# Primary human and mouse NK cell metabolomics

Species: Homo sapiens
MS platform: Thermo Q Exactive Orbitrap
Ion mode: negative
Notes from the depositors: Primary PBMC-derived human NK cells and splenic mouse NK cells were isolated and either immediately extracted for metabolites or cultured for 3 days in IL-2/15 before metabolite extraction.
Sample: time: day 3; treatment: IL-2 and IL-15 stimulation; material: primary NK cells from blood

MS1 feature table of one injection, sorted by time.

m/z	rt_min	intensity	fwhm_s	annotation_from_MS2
207.013	9.41	2.4e5	17
152.985	9.46	5.0e5	14
565.044	9.52	1.4e6	17
241.010	9.52	8.2e5	14
199.968	9.58	3.4e6	17
136.006	9.58	2.5e5	17
132.029	9.69	1.5e6	14
402.993	9.69	1.2e6	14
362.049	9.69	1.1e6	14
175.034	9.69	9.0e5	14
505.985	9.75	5.0e6	13
425.078	9.75	3.7e6	13
527.954	9.75	3.1e6	13
263.474	9.75	1.1e6	13
134.046	9.75	7.8e5	21
426.020	9.75	7.0e5	13
392.901	9.75	3.4e5	13
549.935	9.75	3.1e5	17
447.060	9.75	2.8e5	13
259.021	9.80	5.1e5	14
184.984	9.80	2.7e5	28
166.053	9.98	1.3e6	71
440.130	9.98	7.3e5	14	folic acid, C19H19N7O6 [M-H]-
96.959	10.03	7.5e5	14
271.056	10.15	3.3e5	14
289.066	10.15	3.3e5	14
313.002	10.21	7.3e5	17
165.039	10.21	6.4e5	17
88.986	10.27	6.7e5	14
210.971	10.27	5.2e5	14
288.948	10.27	3.1e5	14
96.958	10.32	2.0e6	17
254.990	10.38	4.3e6	14
166.973	10.38	7.6e5	10
352.956	10.38	5.8e5	10
264.941	10.38	4.9e5	10
138.969	10.38	3.8e5	14
194.926	10.44	9.5e6	14
216.908	10.44	2.7e6	14
98.954	10.44	2.4e6	14
611.141	10.44	7.7e5	14
118.940	10.44	7.6e5	17
336.857	10.44	5.9e5	14
98.963	10.44	4.2e5	14
174.936	10.44	4.0e5	17
97.958	10.44	3.5e5	14
96.962	10.44	3.2e5	10
96.955	10.44	2.7e5	14
218.903	10.44	2.2e5	14
85.028	10.55	3.4e5	10
129.018	10.66	6.9e6	16
85.028	10.66	2.7e6	13
191.018	10.71	7.2e7	16
111.007	10.71	1.3e7	16
173.007	10.71	6.4e6	16
294.992	10.71	6.0e6	16
212.987	10.71	3.2e6	16
217.014	10.71	2.5e6	16
293.996	10.71	1.5e6	16
87.007	10.71	1.2e6	9
126.987	10.71	1.1e6	16
230.998	10.71	1.0e6	16
372.968	10.71	9.9e5	16
442.014	10.71	8.9e5	16
405.013	10.71	7.1e5	13
216.018	10.71	5.9e5	16
405.026	10.71	5.0e5	16
168.997	10.71	4.8e5	16
147.028	10.71	3.6e5	16
426.995	10.71	3.1e5	16
371.972	10.71	2.3e5	16
482.958	10.76	4.6e5	13
252.980	10.76	3.0e5	26
213.000	10.76	2.6e5	19
504.927	10.76	2.6e5	13
94.979	10.82	1.0e6	55
173.008	11.21	1.5e6	14
166.053	11.50	1.4e6	38
313.184	11.73	7.9e5	20
145.096	11.79	9.5e6	17
521.980	11.79	2.4e5	20
166.053	11.90	1.4e6	44
173.103	12.18	2.5e7	16
131.081	12.18	1.2e7	16
369.196	12.18	3.1e6	16
521.324	12.18	1.7e6	13
347.214	12.18	1.4e6	16	C12H27N8O4-
156.076	12.18	1.1e6	16
178.058	12.18	7.6e5	27
695.435	12.18	7.3e5	13
169.096	12.18	4.0e5	30
565.290	12.18	3.3e5	16
174.100	12.18	3.0e5	20
384.190	12.18	2.8e5	23
94.979	12.23	1.2e6	44
195.085	12.23	1.1e6	27
391.178	12.23	2.9e5	23
172.956	12.34	5.0e5	91
154.946	12.34	3.9e5	91
235.077	12.34	2.3e5	33
320.060	12.57	4.4e5	14
302.050	12.57	4.1e5	14	C11H12NO9-
166.053	13.54	1.7e6	170
194.904	13.72	1.9e6	184
195.904	14.74	3.0e5	181
116.927	15.07	2.9e6	180
117.927	15.07	3.0e5	180
140.976	15.52	6.8e6	26
718.756	15.52	1.8e6	19
632.789	15.52	8.6e5	26
399.881	15.52	6.3e5	16
665.775	15.52	6.2e5	33
401.367	15.52	5.5e5	16
162.951	15.52	4.0e5	19
771.738	15.52	4.0e5	33
738.753	15.52	3.9e5	33
188.929	15.52	3.3e5	19
864.712	15.52	3.3e5	16
100.000	15.52	3.1e5	19
595.814	15.52	3.1e5	16
526.825	15.52	2.9e5	16
228.940	15.52	2.8e5	16
400.838	15.52	2.6e5	19
334.873	15.52	2.5e5	16
162.964	15.52	2.3e5	16
480.850	15.52	2.3e5	16
122.961	15.52	2.3e5	16
897.698	15.52	2.2e5	33
122.970	15.52	2.2e5	23
228.930	15.57	7.5e7	19
162.958	15.57	5.6e7	19
188.938	15.57	4.4e7	19
122.966	15.57	4.1e7	19
334.894	15.57	3.7e7	19
400.865	15.57	3.6e7	16
294.902	15.57	3.5e7	19
440.858	15.57	1.4e7	16
268.923	15.57	1.1e7	19
277.923	15.57	8.7e6	19
206.948	15.57	7.4e6	19
347.884	15.57	7.0e6	16
506.829	15.57	6.9e6	16
100.984	15.57	6.9e6	23
612.793	15.57	6.1e6	16
367.880	15.57	5.5e6	16
312.912	15.57	5.4e6	19
171.959	15.57	5.0e6	19
237.930	15.57	4.9e6	19
343.894	15.57	4.3e6	19
546.821	15.57	4.0e6	16
166.956	15.57	3.2e6	23
824.720	15.57	2.9e6	19
145.982	15.57	2.3e6	19
96.987	15.57	1.7e6	19
930.684	15.57	1.5e6	19
184.966	15.57	1.4e6	23
449.858	15.57	1.3e6	16
652.785	15.57	1.2e6	16
383.887	15.57	1.2e6	16
253.925	15.57	1.1e6	19
559.811	15.57	1.1e6	19
286.924	15.57	9.2e5	19
359.889	15.57	8.8e5	19
202.951	15.57	8.7e5	19
293.918	15.57	8.7e5	19
489.850	15.57	8.3e5	16
579.807	15.57	8.1e5	23
211.951	15.57	6.8e5	19
758.749	15.57	6.5e5	16
272.920	15.57	6.4e5	19
82.973	15.57	6.3e5	16
144.974	15.57	6.0e5	36
348.385	15.57	5.3e5	16
685.771	15.57	5.3e5	33
368.381	15.57	5.3e5	16
246.941	15.57	5.2e5	16
314.898	15.57	4.9e5	16
555.821	15.57	4.5e5	16
187.953	15.57	4.5e5	19
180.959	15.57	4.5e5	19
970.676	15.57	3.3e5	16
453.847	15.57	3.3e5	19
791.735	15.57	3.2e5	33
227.946	15.57	2.9e5	19
844.716	15.57	2.8e5	33
326.916	15.57	2.7e5	19
465.852	15.57	2.6e5	19
204.969	15.57	2.5e5	19
270.941	15.57	2.5e5	19
80.010	15.62	1.2e6	26
228.942	15.62	4.3e5	19
877.702	15.73	2.7e5	33
194.904	15.84	6.0e5	14
204.912	15.90	1.2e6	17
244.904	15.90	6.6e5	14
310.876	15.90	5.7e5	14
416.839	15.90	5.1e5	10
350.868	15.90	4.1e5	10
432.813	15.90	3.5e5	10
366.842	15.90	2.7e5	10
456.832	15.90	2.3e5	10
178.932	15.90	2.3e5	17
260.878	15.96	5.0e5	35
326.850	15.96	3.9e5	14
448.787	15.96	2.4e5	10
160.948	16.02	2.0e6	13
138.940	16.02	1.0e6	24
342.823	16.02	3.9e5	27
398.789	16.02	2.7e5	24
182.930	16.02	2.4e5	24
464.761	16.02	2.3e5	27
116.958	16.07	5.2e6	20
236.860	16.07	2.1e6	17
220.886	16.07	1.9e6	24
94.979	16.07	1.4e6	151
72.968	16.07	1.1e6	20
139.974	16.07	8.6e5	20
95.984	16.07	8.1e5	20
154.914	16.07	6.9e5	14
198.904	16.07	6.2e5	14
276.852	16.07	5.5e5	24
358.797	16.07	4.6e5	20
292.826	16.07	4.0e5	17
374.771	16.07	3.0e5	17
414.763	16.07	2.9e5	17
496.709	16.07	2.3e5	17
480.735	16.07	2.2e5	20
382.816	16.24	2.8e5	27
244.904	16.36	4.7e5	21
310.876	16.36	3.9e5	17
350.868	16.42	2.7e5	21
416.839	16.42	2.3e5	17
228.930	16.59	8.2e5	107
334.894	16.59	4.4e5	63
400.866	16.59	3.6e5	56
162.959	16.65	5.8e5	156
188.938	16.65	5.3e5	114
294.902	16.65	3.9e5	80
122.966	16.65	3.7e5	173
194.904	18.03	1.3e6	262
94.979	18.03	9.8e5	151
116.927	18.14	2.3e6	306
117.927	18.31	2.5e5	285
94.979	20.43	9.2e5	21
94.979	21.23	8.8e5	48
154.958	21.67	2.2e5	346
94.979	22.34	8.9e5	34
94.991	22.34	7.3e5	347
255.231	23.01	4.0e6	12
283.263	23.01	2.4e6	16
235.120	23.01	1.4e6	12
325.182	23.01	2.3e5	12
311.167	23.01	2.2e5	12
157.122	23.06	7.9e5	13
242.175	23.06	3.6e5	13
226.180	23.06	3.0e5	13
336.325	23.11	5.4e6	13
205.158	23.11	6.1e5	13
308.294	23.11	2.5e5	13
94.979	23.17	1.4e6	22
106.039	23.17	4.5e5	43
91.020	23.17	4.1e5	53
163.111	23.22	2.4e5	13
94.979	23.39	1.6e6	34
135.943	23.39	1.1e6	111
76.968	23.39	3.5e5	168
114.935	23.39	2.6e5	54
94.979	23.95	1.3e6	34
